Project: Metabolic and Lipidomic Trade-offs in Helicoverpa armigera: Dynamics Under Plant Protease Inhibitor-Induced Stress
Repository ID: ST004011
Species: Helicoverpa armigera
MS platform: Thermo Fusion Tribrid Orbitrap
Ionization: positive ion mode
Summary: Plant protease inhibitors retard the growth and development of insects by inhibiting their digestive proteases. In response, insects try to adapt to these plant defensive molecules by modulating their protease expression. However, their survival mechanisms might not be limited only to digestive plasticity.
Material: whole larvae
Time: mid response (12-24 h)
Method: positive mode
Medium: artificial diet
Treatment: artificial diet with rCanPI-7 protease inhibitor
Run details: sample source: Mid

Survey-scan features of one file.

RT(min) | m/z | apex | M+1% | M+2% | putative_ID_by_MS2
13.11 | 624.630 | 2.4e7 | 44 | 10 |
13.11 | 656.583 | 5.6e6 | 44 | 9 | TG 36:0, C39H74O6 [M+NH4]+
13.11 | 761.649 | 5.3e6 | 49 | 12 | SM 38:0;O2, C43H89N2O6P [M+H]+
13.11 | 803.665 | 4.4e6 | 49 | - |
13.11 | 640.624 | 1.4e6 | 46 | 10 | C40H82NO4+
13.15 | 798.638 | 1.6e6 | - | - | C46H88NO7P [M+H]+
13.24 | 910.750 | 8.9e6 | 61 | 21 | C57H100NO7+
13.24 | 915.706 | 3.0e6 | 68 | - |
13.27 | 647.460 | 7.7e7 | 45 | 11 |
13.27 | 802.633 | 4.4e6 | 49 | 14 | PC 37:1, C45H88NO8P [M+H]+
13.27 | 773.654 | 3.5e6 | 47 | - | SM 39:1;O2, C44H89N2O6P [M+H]+
13.27 | 698.609 | 2.2e6 | 53 | 11 |
13.27 | 884.735 | 2.0e6 | 60 | - |
13.31 | 908.793 | 3.9e6 | 58 | 18 | C55H106NO8+
13.31 | 911.732 | 3.4e6 | 55 | - |
13.31 | 939.761 | 3.2e6 | 61 | - |
13.31 | 913.747 | 2.6e6 | 55 | 18 |
13.31 | 682.599 | 1.4e6 | 49 | - | TG 38:1, C41H76O6 [M+NH4]+
13.34 | 934.808 | 5.4e6 | 61 | 21 | C57H108NO8+
13.34 | 907.780 | 3.7e6 | - | - |
13.34 | 785.654 | 3.5e6 | 49 | - |
13.37 | 814.671 | 1.8e7 | 59 | 18 |
13.37 | 872.735 | 1.5e6 | 61 | - |
13.40 | 642.604 | 5.0e6 | 44 | 11 | DG 36:0, C39H76O5 [M+NH4]+
13.40 | 647.558 | 3.8e6 | 40 | 9 |
13.40 | 607.567 | 2.1e6 | 52 | 9 |
13.40 | 834.719 | 1.3e6 | 61 | - |
13.43 | 860.735 | 1.2e7 | 60 | - |
13.43 | 865.690 | 2.7e6 | 59 | - | C53H94NaO7+
13.43 | 668.620 | 1.5e6 | 44 | 13 | DG 38:1, C41H78O5 [M+NH4]+
13.43 | 805.680 | 1.2e6 | 47 | 15 |
13.46 | 886.751 | 2.4e7 | 58 | - |
13.46 | 891.706 | 4.4e6 | 59 | - |
13.46 | 869.724 | 1.4e6 | 58 | - |
13.52 | 912.767 | 1.2e8 | 63 | - |
13.52 | 917.720 | 2.3e7 | 64 | - |
13.52 | 939.779 | 4.1e6 | 55 | 20 |
13.52 | 694.635 | 1.8e6 | 46 | 11 | DG 40:2, C43H80O5 [M+NH4]+
13.52 | 933.695 | 1.5e6 | 72 | - |
13.56 | 684.615 | 3.9e6 | 45 | 11 | TG 38:0, C41H78O6 [M+NH4]+
13.56 | 269.226 | 3.7e6 | 22 | - |
13.56 | 699.596 | 2.0e6 | 44 | - |
13.56 | 764.656 | 1.3e6 | 62 | 18 |
13.65 | 874.751 | 4.6e6 | 59 | - |
13.65 | 900.766 | 1.4e6 | 64 | - |
13.71 | 787.670 | 3.1e6 | 69 | - |
13.71 | 867.706 | 2.4e6 | 52 | - |
13.74 | 919.736 | 2.1e7 | 66 | - |
13.74 | 862.750 | 1.7e7 | 61 | - |
13.74 | 816.649 | 9.5e6 | 56 | 12 | C46H90NO8P [M+H]+
13.74 | 836.735 | 2.8e6 | 55 | - |
13.74 | 884.736 | 2.2e6 | 45 | - |
13.74 | 871.740 | 1.7e6 | 60 | 22 |
13.74 | 782.645 | 1.5e6 | 67 | 13 |
13.74 | 935.711 | 1.2e6 | 68 | - |
13.78 | 893.721 | 1.3e7 | 60 | - |
13.78 | 941.793 | 5.4e6 | 57 | 18 |
13.81 | 914.782 | 2.3e8 | 65 | - |
13.81 | 888.766 | 1.5e8 | 59 | - | C55H102NO7+
13.87 | 812.656 | 6.0e7 | 58 | 18 |
13.87 | 795.630 | 4.3e6 | 62 | 22 |
13.90 | 876.766 | 4.8e6 | 62 | - |
13.90 | 817.611 | 3.2e6 | 57 | 18 |
13.90 | 892.741 | 1.5e6 | 52 | - | C57H98NO6+
13.90 | 839.667 | 1.4e6 | 51 | 16 |
13.93 | 902.782 | 3.8e6 | 58 | - |
13.93 | 800.654 | 2.1e6 | 52 | 12 |
13.93 | 712.646 | 2.0e6 | 58 | 11 | TG 40:0, C43H82O6 [M+NH4]+
13.96 | 764.677 | 2.2e6 | 57 | - |
13.96 | 838.751 | 1.9e6 | 54 | 17 |
13.96 | 738.662 | 1.2e6 | 52 | - |
14.02 | 816.708 | 1.5e7 | 61 | - |
14.02 | 921.751 | 1.2e7 | 68 | - |
14.02 | 842.664 | 3.8e6 | 54 | 18 | C48H92NO8P [M+H]+
14.02 | 790.692 | 3.3e6 | 45 | - | TG 46:3, C49H88O6 [M+NH4]+
14.02 | 772.649 | 1.6e6 | 54 | - |
14.02 | 860.735 | 1.5e6 | 51 | - |
14.02 | 944.809 | 1.4e6 | 34 | - |
14.05 | 916.796 | 1.3e8 | 63 | - |
14.05 | 890.782 | 1.3e8 | 58 | - | C55H104NO7+
14.05 | 864.766 | 1.6e7 | 62 | - |
14.05 | 895.736 | 1.1e7 | 60 | - |
14.05 | 869.722 | 1.5e6 | 58 | - |
14.11 | 942.814 | 2.3e6 | - | - |
14.14 | 894.754 | 5.6e7 | 60 | - |
14.14 | 868.739 | 2.6e7 | 61 | - | TG 52:6, C55H94O6 [M+NH4]+
14.14 | 842.724 | 1.4e7 | 57 | - |
14.14 | 943.810 | 3.1e6 | - | - |
14.14 | 873.695 | 1.7e6 | 54 | - |
14.17 | 830.724 | 1.1e7 | 57 | - | TG 49:4, C52H92O6 [M+NH4]+
14.17 | 899.710 | 3.3e6 | 61 | - |
14.17 | 778.693 | 2.8e6 | 58 | - | TG 45:2, C48H88O6 [M+NH4]+
14.17 | 878.782 | 2.6e6 | 61 | - |
14.17 | 672.596 | 1.4e6 | 47 | - |
14.20 | 904.797 | 4.0e6 | 64 | - |
14.20 | 804.708 | 3.9e6 | 51 | - | TG 47:3, C50H90O6 [M+NH4]+
14.23 | 882.755 | 9.1e6 | 68 | - | TG 53:6, C56H96O6 [M+NH4]+
14.23 | 898.755 | 2.9e6 | - | - |
14.23 | 861.695 | 1.7e6 | 61 | - |
14.26 | 892.797 | 6.6e7 | 56 | 17 |
14.26 | 856.739 | 3.5e7 | 62 | - | TG 51:5, C54H94O6 [M+NH4]+
14.26 | 792.708 | 3.0e7 | 55 | 16 |
14.26 | 866.782 | 9.4e6 | 60 | 20 | C53H104NO7+
14.26 | 923.766 | 4.8e6 | 62 | 18 |
14.26 | 766.692 | 3.6e6 | 52 | - | TG 44:1, C47H88O6 [M+NH4]+
14.26 | 740.677 | 1.9e6 | 49 | - |
14.26 | 823.679 | 1.6e6 | - | - |
14.29 | 844.739 | 2.4e8 | 57 | - |
14.29 | 918.812 | 6.2e7 | 63 | 21 |
14.29 | 818.724 | 3.7e7 | 56 | 16 |
14.29 | 849.695 | 5.1e6 | 58 | - |
14.29 | 875.711 | 2.1e6 | 67 | - |
14.32 | 848.752 | 1.3e6 | - | - |
14.35 | 599.503 | 3.0e6 | 54 | - |
14.35 | 224.195 | 1.3e6 | - | - |
14.37 | 896.771 | 1.2e9 | 61 | - | TG 54:6, C57H98O6 [M+NH4]+
14.37 | 870.755 | 1.5e8 | 58 | - |
14.37 | 901.725 | 1.3e7 | 64 | - |
14.37 | 906.812 | 2.9e6 | 51 | - |
14.37 | 224.191 | 2.5e6 | 19 | - |
14.37 | 958.787 | 1.7e6 | 51 | - |
14.37 | 224.442 | 1.6e6 | - | - |
14.37 | 897.706 | 1.6e6 | - | - |
14.43 | 896.730 | 1.0e7 | - | - |
14.43 | 896.719 | 8.3e6 | 58 | - |
14.43 | 923.783 | 7.1e6 | 54 | 19 |
14.43 | 944.829 | 4.8e6 | 65 | - | C59H110NO7+
14.43 | 880.719 | 1.7e6 | 70 | - |
14.43 | 879.745 | 1.5e6 | 62 | - |
14.46 | 806.724 | 7.5e6 | 59 | - | TG 47:2, C50H92O6 [M+NH4]+
14.46 | 897.826 | 3.2e6 | - | - |
14.46 | 780.708 | 1.9e6 | 41 | - | TG 45:1, C48H90O6 [M+NH4]+
14.49 | 700.628 | 1.6e8 | 47 | 9 |
14.49 | 858.755 | 1.1e8 | 59 | 19 | TG 51:4, C54H96O6 [M+NH4]+
14.49 | 884.771 | 2.8e7 | 61 | 17 |
14.49 | 832.740 | 2.2e7 | 62 | 17 | TG 49:3, C52H94O6 [M+NH4]+
14.49 | 683.601 | 1.5e7 | 46 | 8 |
14.49 | 705.583 | 3.2e6 | - | - |
14.49 | 727.639 | 2.4e6 | - | - |
14.49 | 703.626 | 2.1e6 | - | - |
14.49 | 863.711 | 1.3e6 | - | - | C54H96O6 [M+Na]+
14.52 | 794.724 | 1.0e7 | 54 | 16 |
14.52 | 921.832 | 5.8e6 | 33 | - |
14.55 | 846.755 | 1.4e8 | 58 | - | TG 50:3, C53H96O6 [M+NH4]+
14.55 | 820.740 | 6.2e7 | 55 | - |
14.55 | 768.708 | 1.2e6 | 65 | - |
14.58 | 872.817 | 4.1e6 | 72 | 20 |
14.60 | 898.786 | 9.2e8 | 63 | - | TG 54:5, C57H100O6 [M+NH4]+
14.60 | 872.771 | 8.7e8 | 60 | - |
14.60 | 903.741 | 5.6e6 | 73 | - | C57H100O6 [M+Na]+
14.60 | 925.798 | 4.8e6 | 50 | 26 |
14.60 | 599.504 | 2.8e6 | - | - |
14.60 | 224.695 | 1.8e6 | - | - |
14.60 | 218.191 | 1.7e6 | - | - |
14.60 | 881.759 | 1.3e6 | - | - |
14.60 | 218.195 | 1.2e6 | - | - |
14.60 | 903.801 | 1.2e6 | - | - |
14.60 | 224.946 | 1.2e6 | - | - |
14.63 | 946.844 | 2.6e6 | 71 | - |
14.63 | 898.720 | 2.1e6 | 60 | - |
14.63 | 224.698 | 1.4e6 | - | - |
14.63 | 899.718 | 1.2e6 | - | - |
14.66 | 924.802 | 3.6e6 | - | - |
14.66 | 898.829 | 3.2e6 | - | - |
14.69 | 872.732 | 6.7e6 | 61 | - |
14.69 | 872.707 | 2.0e6 | - | - |
14.72 | 877.726 | 5.8e6 | 55 | - |
14.75 | 860.771 | 6.8e7 | 57 | 17 | TG 51:3, C54H98O6 [M+NH4]+
14.75 | 886.787 | 4.9e7 | 60 | 18 | TG 53:4, C56H100O6 [M+NH4]+
14.75 | 834.756 | 2.2e7 | 55 | 15 | TG 49:2, C52H96O6 [M+NH4]+
14.75 | 808.740 | 3.1e6 | 49 | - |
14.78 | 912.802 | 5.2e6 | 58 | - | TG 55:5, C58H102O6 [M+NH4]+
14.80 | 822.755 | 2.5e7 | 56 | - |
14.83 | 874.837 | 4.9e6 | - | - |
14.83 | 900.855 | 3.2e6 | - | - |
14.86 | 874.787 | 9.1e8 | 59 | - |
14.86 | 848.771 | 1.3e8 | 59 | - | TG 50:2, C53H98O6 [M+NH4]+
14.86 | 875.738 | 3.8e6 | - | - |
14.86 | 601.519 | 2.8e6 | 41 | - | C39H70O5 [M+H-H2O]+
14.86 | 218.695 | 2.0e6 | 19 | - |
14.86 | 722.703 | 2.0e6 | 60 | - |
14.86 | 796.740 | 1.8e6 | 52 | - | TG 46:0, C49H94O6 [M+NH4]+
14.86 | 900.734 | 1.7e6 | 69 | - |
14.86 | 218.946 | 1.2e6 | - | - |
14.86 | 225.199 | 1.2e6 | - | - |
14.89 | 900.801 | 5.8e8 | 60 | - |
14.89 | 926.818 | 1.2e7 | 70 | 30 | TG 56:5, C59H104O6 [M+NH4]+
14.89 | 575.504 | 1.8e6 | - | - |
14.89 | 874.851 | 1.6e6 | - | - |
14.97 | 879.741 | 5.9e6 | 64 | - |
15.00 | 862.787 | 3.2e7 | 65 | 20 | TG 51:2, C54H100O6 [M+NH4]+
15.00 | 836.771 | 8.5e6 | 65 | 17 |
15.00 | 905.756 | 3.9e6 | 63 | - |
15.03 | 888.802 | 4.7e7 | 58 | 20 |
15.03 | 914.818 | 1.2e7 | 67 | - |
15.09 | 877.854 | 1.7e6 | - | - |
15.09 | 603.535 | 1.5e6 | 41 | - | C39H71O4+
15.11 | 850.786 | 1.2e8 | 59 | 18 |
15.11 | 876.751 | 3.2e6 | - | - |
15.11 | 577.519 | 1.6e6 | 56 | - | C37H69O4+
